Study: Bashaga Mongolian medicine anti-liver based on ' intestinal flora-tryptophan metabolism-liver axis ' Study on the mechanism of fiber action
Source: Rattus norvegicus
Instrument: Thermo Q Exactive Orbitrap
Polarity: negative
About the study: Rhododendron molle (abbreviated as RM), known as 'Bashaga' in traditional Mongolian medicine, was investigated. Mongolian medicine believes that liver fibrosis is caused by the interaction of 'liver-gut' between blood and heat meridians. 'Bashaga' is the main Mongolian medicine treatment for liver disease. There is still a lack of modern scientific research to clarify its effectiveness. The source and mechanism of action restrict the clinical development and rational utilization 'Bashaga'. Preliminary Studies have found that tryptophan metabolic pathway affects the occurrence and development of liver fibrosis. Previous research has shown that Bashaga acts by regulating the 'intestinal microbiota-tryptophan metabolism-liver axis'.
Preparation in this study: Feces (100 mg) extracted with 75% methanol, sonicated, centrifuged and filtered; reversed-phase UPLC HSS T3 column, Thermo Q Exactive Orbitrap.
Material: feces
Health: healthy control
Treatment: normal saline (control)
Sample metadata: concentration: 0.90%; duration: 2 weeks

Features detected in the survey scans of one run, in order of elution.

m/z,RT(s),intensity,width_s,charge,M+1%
117.0181,95,5.9e4,19,-,-
442.1023,95,5.3e4,15,-,-
369.1043,95,5.0e4,11,-,-
591.1779,97,1.9e5,13,-,-
141.8670,97,1.8e5,35,-,-
303.9025,97,8.7e4,11,-,-
620.0760,97,8.5e4,11,-,-
235.9180,97,6.4e4,11,-,-
129.9353,97,6.1e4,56,-,-
118.9316,97,5.1e4,54,-,-
259.9630,97,4.7e4,11,-,-
136.8620,97,4.1e4,11,-,-
336.9871,97,3.7e4,20,-,-
195.9055,99,2.5e5,30,-,-
187.8603,99,2.1e5,28,-,-
168.8861,99,1.4e5,30,-,-
189.8574,99,1.3e5,15,-,-
216.8759,99,1.1e5,9,-,-
143.8641,99,1.1e5,30,-,-
257.8192,99,9.5e4,9,-,-
158.9777,99,9.0e4,30,-,-
186.8969,99,8.3e4,32,-,-
265.9290,99,5.2e4,11,-,-
197.8517,99,4.8e4,17,-,-
119.9064,99,4.6e4,45,-,-
175.9680,99,4.5e4,28,-,-
170.8833,99,4.4e4,30,-,-
116.9312,99,4.1e4,17,-,-
261.9782,99,3.9e4,15,-,-
303.9212,99,3.4e4,15,-,-
209.9486,101,3.3e5,30,-,-
287.9263,101,1.3e5,13,-,-
208.9360,101,7.4e4,30,-,-
146.9604,101,6.9e4,56,-,-
164.8352,101,4.7e4,28,-,-
136.9088,101,4.1e4,32,-,-
314.9452,101,2.4e4,11,-,-
268.9200,104,1.2e5,15,-,-
289.9233,104,7.9e4,13,-,-
268.5055,104,6.3e4,20,-,-
244.8968,104,5.0e4,24,-,-
241.8825,104,4.6e4,32,-,-
159.8859,104,3.4e4,15,-,-
249.8920,104,3.3e4,24,-,-
206.8241,104,2.7e4,22,-,-
205.9025,104,2.4e4,24,-,-
188.9486,104,2.2e4,11,-,-
130.9426,104,1.7e4,15,-,-
231.9314,106,1.6e5,64,-,-
232.9391,106,1.2e5,17,-,-
102.9475,106,1.0e5,56,-,-
161.8489,106,6.5e4,24,-,-
249.9292,106,5.8e4,17,-,-
251.9494,106,5.4e4,17,-,-
163.9128,106,5.2e4,28,-,-
186.9332,106,5.1e4,17,-,-
258.9018,106,4.2e4,19,-,-
320.8865,106,4.1e4,37,-,-
261.8750,106,4.1e4,19,-,-
123.9454,106,4.0e4,30,-,-
322.0865,106,4.0e4,24,-,-
215.9364,106,3.5e4,17,-,-
105.9346,106,3.4e4,43,-,-
221.9022,106,3.3e4,13,-,-
233.9566,106,3.2e4,9,-,-
278.9684,106,3.2e4,11,-,-
178.8833,106,3.1e4,43,-,-
209.9185,106,3.1e4,43,-,-
174.8631,106,3.0e4,39,-,-
185.8922,106,2.7e4,22,-,-
277.9369,106,2.7e4,9,-,-
197.9059,106,2.6e4,22,-,-
205.9233,106,2.5e4,15,-,-
250.8464,106,2.5e4,22,-,-
177.9120,106,2.1e4,11,-,-
186.8554,106,2.1e4,22,-,-
221.8745,106,2.1e4,22,-,-
216.8805,108,1.0e5,26,-,-
231.8825,108,1.0e5,26,-,-
115.0025,108,8.4e4,17,-,-
215.8682,108,8.3e4,24,-,-
203.8449,108,7.9e4,28,-,-
197.9018,108,6.9e4,30,-,-
239.9033,108,6.0e4,30,-,-
248.9217,108,5.4e4,28,-,-
205.8525,108,5.2e4,24,-,-
180.8990,108,4.8e4,26,-,-
152.8941,108,4.4e4,20,-,-
163.9405,108,4.3e4,45,-,-
216.9663,108,4.3e4,15,-,-
187.8730,108,4.3e4,24,-,-
235.8437,108,4.2e4,43,-,-
257.8566,108,4.0e4,45,-,-
266.9196,108,3.7e4,11,-,-
196.9259,108,3.6e4,43,-,-
229.9157,108,3.6e4,48,-,-
263.8663,108,3.5e4,39,-,-
118.9974,108,3.4e4,17,-,-
246.8641,108,3.4e4,28,-,-
114.9504,108,3.1e4,39,-,-
